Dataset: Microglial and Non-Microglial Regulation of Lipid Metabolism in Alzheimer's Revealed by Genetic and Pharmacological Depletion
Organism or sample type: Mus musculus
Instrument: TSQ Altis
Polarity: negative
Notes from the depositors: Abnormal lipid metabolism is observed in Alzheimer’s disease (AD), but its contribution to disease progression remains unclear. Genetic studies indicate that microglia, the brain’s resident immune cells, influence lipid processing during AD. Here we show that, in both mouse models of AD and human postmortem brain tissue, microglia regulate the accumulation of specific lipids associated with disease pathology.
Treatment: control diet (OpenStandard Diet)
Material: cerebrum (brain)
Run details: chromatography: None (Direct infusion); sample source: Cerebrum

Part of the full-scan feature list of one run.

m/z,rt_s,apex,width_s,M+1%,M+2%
508.1,24,5.4e4,2,-,-
590.3,24,5.4e4,3,-,-
557.2,24,5.2e4,3,-,-
555.1,24,5.0e4,6,-,-
565.5,24,4.9e4,3,-,-
530.3,24,4.9e4,3,-,-
782.7,24,4.9e4,2,-,-
573.1,24,4.9e4,3,-,-
721.3,24,4.6e4,2,-,-
733.0,24,4.6e4,2,-,-
547.0,24,4.3e4,5,-,-
572.0,24,4.3e4,3,-,-
691.8,24,4.0e4,2,-,-
588.3,24,3.8e4,3,-,-
828.9,24,3.8e4,2,-,-
561.2,24,3.2e4,4,-,-
515.9,25,4.6e4,2,-,-
563.5,25,4.3e4,3,-,-
535.3,25,4.2e4,3,-,-
548.1,25,3.2e4,4,-,-
878.9,26,5.5e4,5,-,-
946.9,26,4.5e4,5,-,-
967.2,26,2.2e4,3,-,-
611.4,26,1.1e5,3,-,-
637.9,26,9.2e4,3,-,-
589.4,26,7.2e4,4,-,-
614.7,26,6.4e4,3,-,-
524.8,26,6.2e4,4,-,-
972.8,26,5.2e4,9,-,-
504.3,26,3.2e4,4,-,-
627.5,27,6.6e4,2,-,-
781.3,27,6.0e4,2,-,-
523.5,27,5.7e4,2,-,-
527.9,27,5.4e4,3,-,-
518.3,27,5.0e4,3,-,-
652.0,27,4.1e4,4,-,-
982.9,27,3.7e4,5,-,-
968.6,27,3.2e4,5,-,-
965.5,27,2.8e4,3,-,-
993.7,27,5.0e4,3,-,-
935.9,27,4.0e4,4,-,-
950.5,27,2.8e4,6,-,-
529.6,28,5.9e4,4,-,-
892.9,28,5.9e4,2,-,-
508.3,28,5.8e4,3,-,-
711.6,28,5.7e4,3,-,-
939.7,28,5.3e4,3,-,-
902.6,28,4.7e4,3,-,-
982.3,28,3.9e4,6,-,-
740.6,28,9.4e4,3,-,-
637.6,28,6.4e4,2,-,-
512.2,28,6.2e4,3,-,-
919.9,28,2.0e4,4,-,-
588.2,29,6.6e4,3,-,-
647.2,29,5.6e4,3,-,-
596.1,29,5.5e4,2,-,-
620.0,29,4.9e4,3,-,-
725.8,29,4.2e4,5,-,-
